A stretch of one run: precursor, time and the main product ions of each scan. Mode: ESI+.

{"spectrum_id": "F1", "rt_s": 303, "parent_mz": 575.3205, "mz": [77.0152, 103.0764, 115.0722, 125.0324, 145.1015, 198.1131, 225.0716, 228.1501, 264.1225, 273.1492, 281.1458, 283.0402, 323.2228, 330.1165, 375.2339, 393.2121, 416.1247, 445.0172, 453.1593, 456.7353, 457.1134, 484.7877, 488.1293, 490.2158, 491.1926, 493.6609, 510.7341, 513.2385, 514.1615, 530.4402, 541.3271, 541.6401, 564.3262, 572.3748, 572.4108, 575.3220], "RelativeIntensity": [1, 1, 2, 2, 1, 2, 2, 1, 2, 2, 1, 1, 1, 2, 2, 7, 2, 1, 1, 3, 1, 1, 1, 1, 1, 1, 1, 1, 2, 2, 1, 2, 2, 3, 2, 100]}

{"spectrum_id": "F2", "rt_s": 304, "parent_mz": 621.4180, "mz": [125.9891, 212.9138, 227.9239, 229.9234, 243.9375, 245.9367, 246.9204, 247.9299, 248.9210, 265.9502, 267.9401, 269.9340, 274.9282, 285.9546, 287.9430, 289.9425, 290.9246, 311.9467, 329.9590, 331.9500, 333.9491, 349.9605, 351.9600, 391.9771, 393.9709, 413.9752, 415.9725, 455.9821, 457.9856, 475.9904, 477.9841, 540.0042, 541.0059, 558.0190, 619.3438, 621.4172], "RelativeIntensity": [8, 7, 8, 5, 6, 15, 6, 10, 6, 7, 11, 8, 9, 12, 13, 13, 16, 6, 13, 17, 9, 7, 5, 9, 25, 15, 13, 13, 12, 15, 13, 55, 6, 11, 40, 100]}

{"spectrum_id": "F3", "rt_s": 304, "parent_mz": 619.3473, "mz": [117.0874, 175.1290, 204.9722, 212.9144, 227.9251, 228.9134, 243.9393, 245.9349, 247.9317, 248.9156, 268.9221, 269.9354, 274.9336, 285.9515, 287.9422, 288.9314, 289.9456, 290.9255, 331.9521, 349.9634, 351.9594, 353.9548, 373.9630, 391.9738, 393.9697, 395.9628, 413.9781, 415.9769, 455.9849, 475.9909, 477.9903, 540.0055, 558.0154, 616.4659, 617.4728, 619.3479], "RelativeIntensity": [10, 9, 8, 8, 6, 4, 6, 20, 12, 10, 5, 8, 4, 6, 6, 6, 12, 8, 16, 7, 9, 5, 5, 5, 16, 6, 11, 4, 7, 15, 16, 34, 9, 10, 6, 100]}

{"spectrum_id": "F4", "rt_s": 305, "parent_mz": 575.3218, "mz": [89.0599, 102.0509, 126.0864, 222.1459, 229.1402, 260.9872, 312.1402, 334.0681, 344.1322, 349.1709, 361.2324, 361.2725, 375.8716, 377.7228, 385.2717, 393.2062, 394.1531, 409.1361, 409.2720, 429.2440, 449.2791, 451.1757, 465.8097, 471.1585, 478.1514, 480.2686, 493.3071, 496.0646, 520.1669, 537.3183, 537.9726, 555.0442, 559.0266, 572.3665, 573.7694, 575.3232], "RelativeIntensity": [3, 2, 2, 2, 3, 2, 4, 3, 2, 3, 4, 2, 2, 3, 2, 5, 2, 3, 2, 3, 2, 3, 4, 2, 2, 2, 3, 3, 2, 3, 2, 2, 2, 2, 3, 100]}

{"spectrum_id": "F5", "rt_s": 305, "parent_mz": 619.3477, "mz": [133.0851, 175.1298, 204.9743, 228.9102, 229.9215, 232.9223, 243.9404, 245.9334, 246.9229, 247.9312, 248.9129, 267.9406, 269.9318, 274.9312, 287.9442, 288.9355, 290.9265, 291.9391, 292.9178, 309.9507, 311.9446, 329.9590, 331.9528, 351.9598, 393.9698, 413.9794, 415.9754, 437.2402, 455.9837, 475.9863, 477.9859, 540.0056, 558.0130, 616.3967, 616.4651, 619.3478], "RelativeIntensity": [4, 6, 4, 7, 4, 4, 4, 11, 8, 6, 4, 7, 6, 5, 5, 7, 11, 6, 4, 7, 7, 7, 9, 4, 10, 15, 6, 5, 8, 10, 13, 31, 7, 5, 10, 100]}

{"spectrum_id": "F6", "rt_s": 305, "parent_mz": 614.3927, "mz": [87.0257, 89.0579, 117.0876, 131.0547, 133.0851, 154.0899, 159.0833, 175.1291, 179.1306, 221.1353, 228.1512, 233.1821, 247.1223, 271.1703, 297.1240, 315.0833, 315.2001, 360.2448, 368.2104, 429.2975, 458.8891, 463.2987, 478.2888, 491.3081, 508.2635, 534.2750, 535.3270, 565.1764, 578.6950, 579.3499, 597.3746, 598.3676, 599.4440, 600.3705, 611.2664, 614.3943], "RelativeIntensity": [10, 31, 37, 11, 31, 10, 15, 22, 13, 10, 11, 11, 10, 17, 10, 10, 23, 13, 10, 12, 11, 10, 11, 10, 10, 10, 12, 11, 11, 19, 23, 11, 12, 10, 11, 100]}

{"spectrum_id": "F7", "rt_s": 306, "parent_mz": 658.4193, "mz": [87.0437, 89.0582, 133.0823, 149.0595, 166.1613, 167.0652, 177.1291, 183.1238, 201.1299, 223.1530, 227.1459, 239.0748, 297.1684, 307.1633, 343.1305, 360.2261, 377.6829, 418.1408, 447.2696, 460.2869, 481.2577, 484.6758, 539.1984, 565.1599, 584.8969, 610.3704, 623.3890, 625.3650, 627.1067, 636.2117, 648.1224, 651.8584, 655.4844, 656.3117, 656.6008, 658.4203], "RelativeIntensity": [12, 31, 14, 7, 5, 6, 11, 7, 11, 8, 18, 6, 7, 8, 49, 10, 5, 7, 13, 6, 11, 8, 5, 8, 7, 6, 21, 6, 9, 9, 7, 6, 6, 5, 7, 100]}

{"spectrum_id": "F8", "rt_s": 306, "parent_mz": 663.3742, "mz": [117.9945, 133.9654, 166.0860, 177.1117, 202.1357, 205.1088, 264.8610, 278.9400, 329.1392, 343.1321, 345.7874, 386.2469, 437.1358, 437.2615, 476.3451, 481.2612, 482.2537, 483.2542, 519.2230, 542.1808, 544.0441, 545.3989, 566.1083, 575.5948, 589.6906, 602.1455, 604.9570, 625.3792, 646.2227, 648.7182, 652.8723, 659.4198, 659.9900, 660.4327, 661.3920, 663.3735], "RelativeIntensity": [1, 1, 1, 1, 1, 1, 1, 1, 2, 2, 1, 1, 1, 2, 2, 4, 3, 1, 1, 1, 1, 1, 1, 2, 1, 2, 1, 2, 2, 1, 1, 2, 1, 5, 2, 100]}

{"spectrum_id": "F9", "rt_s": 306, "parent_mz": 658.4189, "mz": [86.0597, 89.0578, 96.9918, 109.0665, 128.9401, 133.0843, 149.0570, 159.0827, 159.1028, 167.9845, 177.1244, 180.1043, 201.1330, 225.0731, 271.1675, 309.1838, 343.1292, 344.1235, 355.0737, 357.1361, 396.1556, 473.2967, 481.2620, 484.0573, 491.3171, 535.3248, 536.0932, 565.9047, 594.3661, 601.1796, 623.3583, 623.3964, 630.1150, 642.3915, 655.2949, 658.4161], "RelativeIntensity": [11, 17, 9, 9, 9, 17, 9, 9, 12, 8, 10, 9, 14, 8, 10, 14, 32, 8, 10, 8, 9, 9, 13, 10, 10, 9, 13, 9, 10, 8, 10, 21, 9, 11, 10, 100]}

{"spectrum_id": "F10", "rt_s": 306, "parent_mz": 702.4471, "mz": [89.0599, 96.9935, 125.0013, 131.0701, 136.0473, 172.0712, 206.0230, 221.1412, 228.1536, 249.1431, 269.1632, 271.1635, 274.0344, 297.1303, 304.1499, 316.2021, 327.2759, 359.2163, 359.2955, 387.2248, 391.2802, 401.0320, 445.2779, 522.0605, 533.1783, 573.6879, 591.1732, 591.3588, 655.3081, 667.4092, 668.4084, 669.4300, 676.2886, 694.2876, 696.2750, 702.4430], "RelativeIntensity": [14, 7, 6, 5, 6, 5, 4, 4, 5, 4, 5, 7, 5, 6, 5, 4, 5, 11, 7, 5, 6, 6, 5, 6, 6, 5, 5, 6, 5, 12, 13, 10, 5, 9, 7, 100]}

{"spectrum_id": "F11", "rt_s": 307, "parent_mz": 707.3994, "mz": [89.0582, 180.1030, 203.1074, 211.0947, 239.1437, 258.1212, 259.1675, 262.0507, 266.1722, 272.1375, 297.0299, 299.1379, 383.0859, 411.2582, 442.2275, 448.2811, 506.2668, 525.2793, 526.2993, 560.1207, 563.6072, 575.3784, 591.0819, 601.6836, 634.9884, 635.7213, 646.2781, 646.3509, 680.9860, 686.3743, 688.1442, 698.1329, 703.4630, 704.4503, 705.4672, 707.3987], "RelativeIntensity": [4, 2, 2, 3, 2, 2, 6, 2, 2, 2, 2, 2, 2, 2, 2, 2, 2, 4, 2, 2, 2, 2, 2, 2, 2, 2, 2, 2, 2, 2, 2, 2, 3, 4, 3, 100]}

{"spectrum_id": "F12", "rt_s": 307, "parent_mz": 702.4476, "mz": [89.0570, 91.0180, 115.0557, 118.0399, 131.0694, 133.0845, 136.0759, 169.0038, 177.1131, 221.1398, 227.1500, 228.1526, 271.1484, 272.1201, 277.0929, 281.0962, 284.2540, 344.1038, 345.1494, 373.1304, 392.1594, 413.2433, 418.1669, 448.2849, 459.1903, 469.7252, 482.9816, 492.5642, 518.9880, 519.2750, 532.1874, 551.1508, 624.3865, 629.8101, 650.1895, 667.4402], "RelativeIntensity": [33, 55, 38, 42, 56, 68, 36, 33, 45, 38, 100, 38, 39, 56, 39, 36, 53, 33, 38, 35, 44, 50, 38, 45, 38, 51, 38, 33, 33, 38, 53, 33, 33, 36, 44, 36]}

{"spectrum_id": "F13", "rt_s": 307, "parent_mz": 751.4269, "mz": [90.0637, 124.9981, 161.0890, 177.1024, 192.9452, 247.0235, 254.1315, 259.1620, 310.1868, 316.2034, 343.1046, 348.1676, 356.1510, 361.1691, 363.3023, 365.1035, 390.8513, 398.7888, 409.0627, 419.2758, 443.3601, 447.2346, 483.2842, 493.1118, 494.1503, 550.0826, 569.3203, 597.7066, 604.8294, 643.4509, 690.0164, 691.2764, 710.2116, 747.4553, 748.8685, 751.4286], "RelativeIntensity": [3, 2, 3, 2, 4, 3, 2, 3, 2, 3, 3, 4, 3, 5, 2, 3, 2, 4, 4, 3, 3, 2, 3, 3, 2, 2, 6, 2, 4, 3, 4, 3, 3, 4, 3, 100]}

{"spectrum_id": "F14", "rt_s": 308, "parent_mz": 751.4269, "mz": [133.0809, 169.1166, 177.1203, 199.0019, 219.1190, 235.1426, 245.1498, 259.1682, 303.1995, 355.1435, 359.2097, 388.2148, 403.2112, 455.3311, 457.1777, 472.2323, 569.3110, 576.2814, 593.8118, 601.0344, 635.6719, 657.3823, 658.1699, 658.3135, 666.0708, 671.2799, 680.2654, 704.9786, 728.9052, 740.4160, 740.8215, 747.4644, 748.3956, 748.4730, 749.4783, 751.4285], "RelativeIntensity": [3, 3, 7, 4, 3, 3, 3, 16, 4, 3, 5, 4, 3, 3, 3, 4, 5, 3, 3, 3, 4, 3, 4, 4, 3, 3, 4, 4, 3, 3, 4, 5, 4, 7, 3, 100]}

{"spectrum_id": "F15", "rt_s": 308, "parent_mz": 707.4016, "mz": [115.0544, 146.0501, 151.1075, 154.9318, 164.9272, 178.1241, 203.1036, 213.2272, 221.1349, 253.0957, 255.1087, 259.1261, 259.1678, 260.1741, 265.1598, 267.1356, 279.1731, 309.1918, 311.1386, 326.0132, 351.1773, 355.2606, 358.1350, 373.1440, 379.1542, 413.2068, 413.2687, 419.1837, 493.0434, 509.2897, 530.3282, 602.7991, 674.9666, 698.4213, 704.4278, 707.4024], "RelativeIntensity": [7, 8, 10, 6, 6, 7, 6, 5, 6, 5, 5, 7, 41, 8, 8, 5, 6, 7, 5, 7, 10, 6, 6, 8, 7, 5, 13, 8, 7, 7, 5, 7, 7, 6, 8, 100]}

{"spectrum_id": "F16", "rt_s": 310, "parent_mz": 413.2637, "mz": [87.0425, 89.0561, 131.9706, 140.9971, 149.1243, 159.1185, 181.0996, 186.9860, 201.0839, 223.0148, 233.1462, 250.0901, 250.1744, 255.0226, 283.0994, 343.1194, 353.1098, 355.2416, 357.2767, 375.1687, 391.1457, 391.3299, 394.2837, 395.2937, 397.1639, 408.3737, 409.8396, 411.2010, 411.2323, 411.3178, 413.2650], "RelativeIntensity": [3, 4, 5, 5, 2, 4, 3, 4, 3, 6, 3, 4, 4, 3, 3, 3, 4, 3, 4, 3, 12, 3, 6, 4, 4, 3, 3, 10, 7, 5, 100]}

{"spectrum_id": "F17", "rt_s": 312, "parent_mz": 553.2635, "mz": [101.0574, 109.0239, 117.0662, 146.1004, 151.1124, 156.0332, 157.0978, 169.0396, 173.1259, 185.1316, 189.0877, 196.0676, 216.1013, 240.9613, 255.1537, 259.1666, 305.1555, 337.0275, 338.1824, 339.2604, 373.1931, 408.0907, 409.1097, 411.2499, 413.1950, 435.2574, 438.7242, 448.1612, 463.6691, 470.9659, 493.2422, 507.2764, 515.2255, 522.2856, 551.2439, 553.2656], "RelativeIntensity": [10, 8, 15, 8, 9, 7, 9, 9, 23, 7, 12, 8, 8, 10, 11, 10, 8, 7, 8, 9, 9, 9, 8, 13, 7, 8, 14, 8, 11, 12, 13, 9, 9, 9, 9, 100]}

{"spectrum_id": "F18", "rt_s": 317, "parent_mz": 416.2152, "mz": [87.0193, 99.9840, 117.0664, 119.0837, 120.0836, 129.0527, 133.0836, 135.0792, 139.1062, 146.0546, 147.0645, 161.1289, 185.0226, 201.1091, 215.1797, 267.1039, 267.1805, 285.0900, 296.1221, 330.0958, 339.2805, 351.1302, 357.1442, 358.1539, 391.1433, 397.2116, 409.1461, 412.1873, 413.2841, 416.2115], "RelativeIntensity": [4, 4, 5, 100, 4, 4, 3, 30, 3, 5, 7, 4, 7, 3, 3, 4, 3, 3, 4, 3, 3, 4, 9, 3, 3, 3, 3, 2, 3, 6]}

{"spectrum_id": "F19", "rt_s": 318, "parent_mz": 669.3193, "mz": [89.0587, 240.9829, 268.9328, 283.0274, 283.1617, 290.1925, 321.1458, 337.1076, 339.2258, 343.1280, 349.1311, 356.1258, 357.1467, 358.1552, 359.1413, 372.1721, 373.2677, 376.1638, 381.2438, 391.1497, 406.1106, 479.0948, 501.0948, 515.0502, 527.3220, 536.2181, 541.0082, 583.2292, 606.5884, 608.6641, 616.1505, 653.4118, 656.6437, 665.3001, 666.0398, 667.3584], "RelativeIntensity": [8, 6, 5, 7, 7, 11, 8, 10, 6, 20, 5, 7, 100, 19, 6, 9, 5, 8, 5, 6, 5, 6, 6, 7, 7, 5, 8, 6, 9, 9, 7, 9, 8, 8, 7, 10]}

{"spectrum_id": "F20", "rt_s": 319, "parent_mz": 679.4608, "mz": [109.0663, 119.0822, 120.0789, 155.0025, 237.0527, 241.1269, 243.0852, 302.9997, 330.0691, 343.1314, 349.1704, 353.1452, 359.2024, 372.1538, 415.1041, 417.2320, 448.0250, 459.2686, 487.8057, 495.1452, 530.2737, 543.3453, 549.2507, 579.8218, 587.2562, 593.6873, 620.4155, 636.2889, 637.9750, 654.4009, 665.3183, 676.2831, 677.2754, 677.5948, 677.7039, 679.4570], "RelativeIntensity": [3, 4, 5, 4, 4, 3, 3, 4, 3, 4, 3, 6, 3, 4, 3, 4, 3, 6, 5, 6, 3, 3, 3, 4, 4, 5, 3, 4, 4, 4, 3, 3, 12, 3, 6, 100]}

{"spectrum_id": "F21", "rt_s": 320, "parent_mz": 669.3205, "mz": [83.0845, 117.0884, 132.0777, 151.1426, 165.0726, 172.0174, 183.1140, 241.1801, 287.1092, 301.2392, 327.1302, 335.1643, 337.1617, 343.1318, 357.1464, 358.1497, 359.1574, 375.1544, 383.7442, 458.7374, 481.2424, 487.2765, 492.1809, 520.3552, 543.1616, 570.1339, 616.0392, 622.0375, 623.2523, 624.0259, 631.3361, 645.9762, 660.8633, 665.6995, 666.3229, 667.3314], "RelativeIntensity": [7, 21, 7, 7, 6, 6, 6, 7, 7, 7, 7, 9, 6, 10, 100, 8, 6, 6, 6, 7, 6, 9, 9, 6, 6, 8, 6, 6, 11, 7, 7, 6, 8, 9, 6, 8]}

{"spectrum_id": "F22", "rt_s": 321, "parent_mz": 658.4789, "mz": [113.9590, 115.0731, 116.0747, 117.0887, 118.0924, 133.0993, 135.0963, 155.1231, 157.1202, 175.1303, 176.1343, 231.1574, 233.1755, 263.0632, 291.2123, 317.1676, 326.1446, 343.1308, 344.1346, 345.1779, 357.1491, 358.1081, 358.1450, 359.1485, 381.0356, 389.1755, 407.2159, 407.2975, 425.3009, 476.2789, 525.2196, 574.3158, 633.4655, 655.2762, 655.3480, 658.4713], "RelativeIntensity": [6, 7, 5, 100, 8, 6, 6, 7, 7, 69, 10, 8, 31, 5, 26, 8, 8, 26, 8, 6, 14, 6, 11, 6, 7, 5, 9, 11, 5, 6, 5, 7, 7, 10, 7, 8]}

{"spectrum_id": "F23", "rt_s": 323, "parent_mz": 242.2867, "mz": [84.0841, 131.9726, 177.0314, 195.1051, 197.0101, 218.1861, 228.8496, 229.8573, 242.2834], "RelativeIntensity": [9, 6, 10, 7, 5, 6, 6, 7, 100]}

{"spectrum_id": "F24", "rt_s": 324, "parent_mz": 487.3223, "mz": [99.0770, 110.0684, 119.0813, 176.1517, 199.0463, 199.1147, 201.1324, 229.1647, 234.9716, 237.0114, 298.9493, 306.1693, 308.1974, 315.2420, 327.1775, 353.2278, 367.0991, 367.1909, 370.2973, 385.1172, 405.1616, 421.1352, 426.1425, 440.0587, 440.0995, 442.1891, 443.2556, 444.1525, 446.2794, 446.5070, 446.6612, 450.1507, 461.2068, 467.3122, 484.3092, 487.3218], "RelativeIntensity": [8, 8, 8, 8, 9, 9, 9, 12, 11, 9, 8, 8, 8, 8, 8, 9, 8, 15, 9, 8, 9, 8, 20, 8, 9, 11, 10, 34, 8, 11, 9, 8, 11, 11, 8, 100]}

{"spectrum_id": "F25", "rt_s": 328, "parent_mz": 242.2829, "mz": [85.0995, 91.0533, 109.0979, 155.1422, 189.1124, 213.0354, 219.7542, 240.2309, 242.2819], "RelativeIntensity": [5, 9, 6, 5, 5, 5, 8, 8, 100]}

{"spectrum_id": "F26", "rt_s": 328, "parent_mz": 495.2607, "mz": [103.0503, 125.0962, 133.0991, 134.1017, 147.1066, 175.1429, 203.0530, 206.0036, 234.1563, 236.2001, 259.1689, 298.9542, 317.1700, 318.1738, 322.0821, 323.1837, 326.2315, 337.2554, 347.0251, 355.1228, 357.1443, 369.1364, 377.2019, 387.0841, 401.1615, 415.2297, 435.2470, 437.1153, 437.2375, 441.2791, 447.2599, 471.1843, 475.0583, 475.2023, 493.2259, 493.3035], "RelativeIntensity": [21, 34, 54, 21, 20, 100, 36, 34, 24, 19, 24, 29, 31, 19, 24, 20, 25, 24, 24, 30, 29, 38, 26, 18, 24, 43, 35, 21, 36, 25, 19, 26, 27, 20, 26, 19]}

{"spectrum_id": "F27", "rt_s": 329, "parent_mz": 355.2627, "mz": [89.0469, 91.0509, 119.0916, 141.0464, 145.0989, 146.1068, 161.1293, 171.0560, 175.0379, 191.1722, 214.1697, 232.1090, 233.1524, 235.1784, 267.2067, 286.2241, 296.0930, 313.1233, 313.1850, 319.2438, 331.1795, 337.2441, 338.2438, 353.2017], "RelativeIntensity": [45, 43, 71, 34, 100, 43, 45, 52, 50, 62, 31, 43, 36, 43, 31, 34, 43, 55, 97, 50, 31, 28, 36, 28]}

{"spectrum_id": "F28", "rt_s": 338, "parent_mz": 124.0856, "mz": [83.0620, 84.0466, 115.9626, 124.0852], "RelativeIntensity": [14, 11, 6, 100]}

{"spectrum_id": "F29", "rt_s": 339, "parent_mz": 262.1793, "mz": [81.9586, 101.0015, 134.1030, 134.9961, 168.0849, 170.0911, 174.0866, 184.0731, 186.1248, 195.1113, 214.0972, 214.1199, 221.1077, 229.1456, 244.1704, 245.1678, 257.1292, 262.1771], "RelativeIntensity": [4, 7, 4, 6, 6, 5, 4, 6, 5, 5, 5, 9, 4, 51, 43, 18, 4, 100]}

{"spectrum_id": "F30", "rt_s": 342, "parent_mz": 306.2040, "mz": [158.0734, 160.0807, 173.0818, 188.1044, 214.1215, 229.1447, 231.1075, 244.1192, 244.1667, 245.1719, 255.0974, 264.0438, 306.2057], "RelativeIntensity": [6, 5, 5, 5, 8, 21, 5, 4, 100, 9, 6, 5, 75]}

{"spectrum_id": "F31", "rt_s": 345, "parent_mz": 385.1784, "mz": [123.0782, 176.0946, 188.9443, 192.9599, 229.0611, 235.1646, 251.0806, 327.0799, 342.2093, 343.1588, 383.2031, 383.2469, 385.1734], "RelativeIntensity": [8, 8, 6, 8, 7, 9, 6, 5, 5, 7, 6, 9, 100]}

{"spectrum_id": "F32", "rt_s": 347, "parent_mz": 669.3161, "mz": [95.0831, 121.0988, 133.0836, 159.1160, 163.1099, 179.1069, 203.1382, 227.1725, 251.1663, 287.1934, 301.2645, 323.1988, 359.2219, 371.2510, 385.1693, 393.2187, 430.2212, 434.2987, 489.2449, 549.2596, 560.3121, 608.0284, 609.2411, 609.2894, 610.2965, 619.9040, 622.3931, 623.0317, 629.2813, 631.4368, 649.0289, 655.3805, 665.4354, 666.4682, 667.2926, 669.3080], "RelativeIntensity": [6, 7, 24, 6, 7, 7, 6, 30, 9, 7, 6, 7, 7, 6, 7, 6, 6, 6, 8, 28, 6, 7, 8, 19, 17, 9, 13, 16, 8, 8, 7, 8, 7, 6, 11, 100]}

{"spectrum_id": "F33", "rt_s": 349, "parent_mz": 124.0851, "mz": [116.9707, 124.0849], "RelativeIntensity": [4, 100]}

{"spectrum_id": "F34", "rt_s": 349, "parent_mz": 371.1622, "mz": [87.0245, 177.1128, 215.0464, 228.9134, 269.1161, 286.9348, 326.1486, 339.0023, 339.6771, 345.2034, 346.1883, 347.2105, 355.2576, 358.0071, 369.2420, 369.3079, 371.1609], "RelativeIntensity": [5, 5, 6, 9, 6, 4, 5, 7, 12, 5, 5, 13, 5, 9, 9, 4, 100]}

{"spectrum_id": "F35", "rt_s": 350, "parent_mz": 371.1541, "mz": [104.0407, 105.0687, 136.0329, 142.0031, 144.0866, 167.0987, 183.1183, 204.8798, 204.9729, 217.1245, 221.1864, 229.9544, 232.9537, 251.1972, 266.0326, 268.2571, 303.2329, 308.8861, 309.1648, 315.1214, 328.1996, 333.7565, 362.7198, 369.1527, 369.2208, 369.2754], "RelativeIntensity": [37, 30, 36, 28, 48, 40, 45, 37, 46, 39, 43, 36, 81, 33, 28, 33, 43, 31, 31, 31, 25, 30, 39, 24, 36, 100]}

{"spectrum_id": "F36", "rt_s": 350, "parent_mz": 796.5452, "mz": [84.8963, 111.0756, 129.0682, 177.0135, 229.1445, 265.0768, 289.0965, 300.1794, 308.2648, 371.1528, 379.0327, 436.1602, 437.2438, 468.1379, 476.1513, 539.0435, 580.2933, 583.3040, 606.9768, 617.4423, 661.9229, 677.2439, 681.2436, 711.3574, 713.4438, 714.3893, 731.3530, 734.3549, 739.3989, 756.3330, 763.3918, 783.3776, 791.0110, 793.1173, 793.4210, 796.5479], "RelativeIntensity": [7, 7, 7, 6, 6, 8, 10, 5, 6, 9, 5, 6, 5, 6, 8, 6, 14, 5, 5, 9, 6, 6, 5, 6, 5, 7, 8, 7, 11, 7, 6, 6, 8, 7, 8, 100]}

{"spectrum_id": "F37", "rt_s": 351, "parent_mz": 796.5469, "mz": [89.0588, 97.0999, 138.8968, 205.0153, 292.2390, 300.1436, 340.2068, 344.2061, 354.1833, 382.1839, 385.1693, 397.2053, 399.3283, 415.2849, 428.2224, 437.2435, 443.1865, 449.1325, 454.2932, 464.1830, 469.2126, 489.1354, 681.4630, 691.3809, 700.7409, 725.9230, 739.1201, 739.5701, 747.6598, 758.9808, 764.1320, 765.2417, 781.0923, 794.4084, 794.5230, 796.5497], "RelativeIntensity": [3, 3, 3, 3, 4, 3, 6, 4, 3, 3, 3, 4, 3, 4, 3, 4, 3, 4, 8, 3, 3, 3, 3, 3, 4, 3, 3, 3, 3, 4, 4, 4, 3, 6, 4, 100]}

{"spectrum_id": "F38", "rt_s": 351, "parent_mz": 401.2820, "mz": [95.0456, 105.0674, 113.0552, 115.0872, 116.0714, 116.0889, 133.9671, 149.1266, 251.0373, 285.2289, 290.2392, 309.2686, 345.1013, 346.9962, 367.1547, 369.0182, 382.3394, 383.3302, 396.9308], "RelativeIntensity": [38, 64, 55, 48, 48, 74, 64, 50, 69, 100, 40, 62, 57, 100, 52, 81, 86, 64, 52]}

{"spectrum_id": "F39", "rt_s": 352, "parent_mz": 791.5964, "mz": [109.0989, 115.0701, 117.0911, 126.0267, 145.1029, 158.9011, 171.1154, 175.1293, 186.1177, 195.0359, 198.0524, 207.1211, 211.1124, 233.1740, 299.1296, 357.0807, 389.2464, 397.2343, 401.1743, 417.1194, 417.1939, 453.2572, 454.3035, 467.1916, 541.3762, 560.0992, 587.1170, 675.4840, 693.4803, 707.0437, 729.9420, 733.3831, 743.3110, 773.5709, 784.9878, 791.6014], "RelativeIntensity": [18, 18, 56, 24, 18, 17, 27, 30, 17, 24, 22, 20, 32, 17, 17, 19, 23, 21, 24, 17, 23, 17, 50, 16, 17, 16, 17, 23, 24, 18, 17, 24, 24, 27, 18, 100]}

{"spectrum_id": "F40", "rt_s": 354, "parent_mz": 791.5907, "mz": [115.0193, 117.0901, 118.0915, 133.0850, 157.1278, 175.1320, 177.0894, 177.1080, 189.1135, 231.0852, 231.1525, 233.1747, 250.1755, 282.2747, 328.2296, 342.1437, 351.2146, 353.2227, 399.1332, 430.2655, 494.2062, 552.1912, 581.4766, 675.4933, 693.4697, 693.9454, 694.4681, 714.0035, 714.3577, 733.3900, 735.3631, 772.8777, 773.5734, 788.6840, 789.4830, 791.5928], "RelativeIntensity": [33, 95, 45, 86, 41, 55, 25, 75, 29, 28, 40, 100, 41, 28, 26, 30, 33, 32, 28, 28, 28, 33, 48, 30, 29, 36, 38, 31, 26, 32, 30, 32, 54, 26, 30, 89]}

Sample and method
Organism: Homo sapiens
Mass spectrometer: maXis impact HD
Preparation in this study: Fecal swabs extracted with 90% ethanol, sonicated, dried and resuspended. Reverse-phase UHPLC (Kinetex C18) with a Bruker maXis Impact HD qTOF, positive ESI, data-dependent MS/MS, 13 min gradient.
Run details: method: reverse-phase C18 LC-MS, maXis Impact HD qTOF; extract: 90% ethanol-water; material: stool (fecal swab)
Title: American Gut Phase 1 - Metabolomics
Repository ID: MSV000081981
